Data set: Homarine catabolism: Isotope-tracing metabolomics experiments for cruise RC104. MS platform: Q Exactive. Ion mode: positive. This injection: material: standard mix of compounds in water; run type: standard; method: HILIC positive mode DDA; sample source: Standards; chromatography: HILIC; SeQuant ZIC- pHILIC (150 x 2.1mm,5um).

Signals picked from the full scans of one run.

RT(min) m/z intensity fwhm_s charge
3.45 216.096 1.3e4 33 -
3.45 229.199 1.0e4 12 -
3.45 306.181 9.5e3 19 -
3.45 149.117 8.8e3 16 -
3.45 163.033 8.2e3 10 -
3.47 177.040 2.3e4 28 -
3.47 271.985 2.2e4 16 -
3.47 205.035 1.7e4 26 -
3.47 186.944 1.3e4 22 -
3.47 160.097 1.2e4 35 -
3.47 240.072 7.3e3 7 -
3.49 166.678 2.3e4 11 -
3.49 166.162 1.7e4 42 -
3.49 188.024 1.7e4 30 -
3.49 186.185 8.2e3 22 -
3.49 240.171 8.1e3 46 -
3.49 184.889 7.2e3 16 -
3.52 138.066 2.6e4 22 -
3.52 140.112 2.1e4 22 -
3.52 83.021 1.4e4 31 -
3.52 158.986 1.4e4 21 -
3.52 140.010 1.2e4 10 -
3.52 139.927 9.6e3 30 -
3.52 165.139 8.4e3 8 -
3.53 140.512 2.6e4 9 -
3.53 255.021 1.5e4 25 -
3.53 399.394 1.3e4 34 -
3.53 296.035 1.3e4 21 -
3.53 123.093 9.9e3 13 -
3.56 216.123 1.2e4 54 -
3.56 251.038 1.1e4 24 -
3.56 237.196 9.0e3 22 -
3.56 126.066 8.9e3 12 -
3.58 165.570 2.8e4 44 -
3.58 166.677 2.7e4 10 -
3.58 60.058 1.7e4 22 -
3.58 249.013 1.4e4 14 -
3.58 475.297 1.2e4 29 -
3.58 183.160 1.1e4 56 -
3.58 189.011 1.0e4 22 -
3.58 437.345 7.4e3 15 -
3.58 96.064 6.8e3 13 -
3.60 95.050 1.7e4 70 -
3.60 211.094 1.6e4 27 -
3.60 117.102 1.3e4 25 -
3.60 332.185 1.3e4 11 -
3.60 278.211 9.9e3 7 -
3.60 259.169 8.2e3 9 -
3.62 83.101 1.3e4 68 -
3.62 313.176 1.2e4 9 -
3.62 191.111 1.2e4 106 -
3.62 216.095 1.1e4 10 -
3.62 166.086 8.1e3 5 -
3.62 313.143 7.6e3 9 -
3.65 252.183 9.3e3 30 -
3.65 115.095 8.5e3 17 -
3.65 165.923 8.0e3 29 -
3.67 254.109 2.9e4 40 -
3.67 166.050 2.1e4 46 -
3.67 215.089 1.4e4 19 -
3.67 212.033 1.2e4 41 -
3.67 493.327 1.2e4 16 -
3.67 123.071 9.1e3 30 -
3.67 106.972 7.9e3 12 -
3.69 463.197 2.1e4 37 -
3.69 166.322 9.7e3 25 -
3.71 102.047 1.9e4 45 -
3.71 178.086 1.5e4 52 -
3.71 216.096 1.5e4 13 -
3.71 116.107 1.4e4 51 -
3.71 228.232 1.4e4 25 -
3.71 106.065 8.5e3 25 -
3.71 231.929 7.3e3 7 -
3.73 77.039 1.2e4 63 -
3.73 96.045 9.7e3 30 -
3.75 234.161 2.8e4 10 -
3.75 91.042 2.6e4 60 -
3.75 120.081 7.6e3 12 -
3.77 166.678 2.5e4 27 -
3.77 251.077 2.3e4 17 -
3.77 60.045 2.2e4 63 -
3.77 180.102 2.2e4 48 -
3.77 131.082 8.6e3 16 -
3.80 252.319 3.0e4 31 -
3.80 166.083 1.7e4 52 -
3.80 260.151 1.5e4 31 -
3.80 156.150 9.7e3 93 -
3.82 125.071 1.5e4 25 -
3.82 101.079 1.0e4 60 -
3.82 124.103 9.5e3 57 -
3.82 199.169 9.2e3 62 -
3.82 109.102 8.7e3 22 -
3.82 140.011 7.8e3 12 -
3.84 251.898 2.3e4 29 -
3.84 150.113 2.0e4 25 -
3.84 465.191 1.3e4 11 -
3.84 166.236 1.3e4 23 -
3.84 101.060 1.1e4 44 -
3.84 189.011 1.1e4 33 -
3.84 149.117 9.0e3 13 -
3.84 236.073 8.2e3 17 -
3.84 123.093 6.6e3 41 -
3.86 164.107 2.7e4 51 -
3.86 160.062 2.3e4 43 -
3.86 253.147 2.0e4 17 -
3.86 109.051 1.6e4 15 -
3.86 94.040 1.1e4 27 -
3.86 95.086 1.0e4 82 -
3.86 213.095 9.8e3 27 -
3.86 157.170 9.6e3 26 -
3.86 209.165 8.7e3 7 -
3.86 251.029 8.4e3 18 -
3.86 83.047 6.5e3 79 -
3.88 312.230 1.4e4 23 -
3.88 255.021 1.2e4 33 -
3.88 254.087 1.1e4 19 -
3.88 176.107 1.0e4 30 -
3.88 252.035 1.0e4 34 -
3.88 229.047 9.9e3 17 -
3.88 268.049 9.4e3 20 -
3.88 166.980 8.8e3 13 -
3.88 194.082 7.8e3 13 -
3.88 209.092 7.4e3 13 -
3.88 177.088 7.4e3 12 -
3.90 332.185 1.3e4 38 -
3.90 298.051 1.2e4 27 -
3.90 94.547 1.1e4 35 -
3.90 420.331 9.1e3 9 -
3.90 113.071 7.6e3 25 -
3.90 216.066 7.3e3 34 -
3.92 182.118 2.3e4 10 -
3.92 244.263 1.9e4 62 -
3.92 320.033 1.8e4 24 -
3.92 367.332 1.0e4 34 -
3.92 73.065 9.8e3 14 -
3.92 125.082 8.7e3 31 -
3.92 98.080 7.9e3 54 -
3.94 168.123 1.7e4 35 -
3.94 166.163 1.6e4 12 -
3.94 166.011 1.6e4 5 -
3.94 143.154 1.5e4 43 -
3.94 126.066 1.2e4 22 -
3.94 171.138 9.4e3 33 -
3.94 316.284 7.9e3 12 -
3.94 204.087 6.5e3 9 -
3.97 261.121 2.1e4 74 -
3.97 208.118 1.8e4 18 -
3.97 60.058 1.6e4 22 -
3.97 216.096 1.2e4 16 -
3.97 123.072 1.2e4 14 -
3.97 290.160 1.1e4 27 -
3.97 198.113 1.0e4 25 -
3.97 330.264 7.5e3 14 -
3.97 381.383 7.2e3 11 -
3.99 233.071 1.3e4 35 -
3.99 195.123 1.2e4 25 -
3.99 98.060 1.1e4 13 -
3.99 338.181 7.4e3 12 -
3.99 71.069 7.4e3 14 -
3.99 353.353 6.9e3 27 -
3.99 121.089 6.9e3 47 -
3.99 166.153 6.8e3 8 -
4.01 166.010 3.1e4 11 -
4.01 144.138 1.4e4 8 -
4.01 135.978 1.1e4 13 -
4.01 396.395 1.1e4 55 -
4.01 259.169 9.5e3 59 -
4.01 199.180 8.9e3 26 -
4.01 278.203 8.3e3 10 -
4.03 118.123 3.1e4 34 -
4.03 244.191 1.1e4 56 -
4.03 117.102 9.9e3 66 -
4.03 117.066 9.7e3 56 -
4.03 227.154 8.2e3 50 -
4.03 193.095 7.9e3 40 -
4.03 341.271 6.5e3 13 -
4.06 97.040 1.6e4 27 -
4.06 229.199 1.2e4 10 -
4.06 99.092 1.1e4 46 -
4.06 206.190 7.3e3 31 -
4.08 165.070 1.4e4 20 -
4.08 251.038 1.2e4 20 -
4.08 202.217 8.8e3 49 -
4.08 140.011 8.8e3 52 -
4.08 217.155 6.6e3 15 -
4.08 152.107 6.6e3 12 -
4.10 252.072 1.3e4 7 -
4.10 107.050 1.0e4 37 -
4.10 141.055 9.3e3 16 -
4.10 240.232 8.8e3 67 -
4.10 262.165 8.7e3 46 -
4.10 102.067 8.4e3 17 -
4.12 215.088 1.3e4 23 -
4.12 141.113 1.2e4 91 -
4.12 181.163 9.5e3 8 -
4.12 216.095 8.7e3 29 -
4.12 131.070 7.1e3 60 -
4.14 204.123 2.9e4 25 -
4.14 231.968 1.7e4 25 -
4.14 203.029 9.1e3 12 -
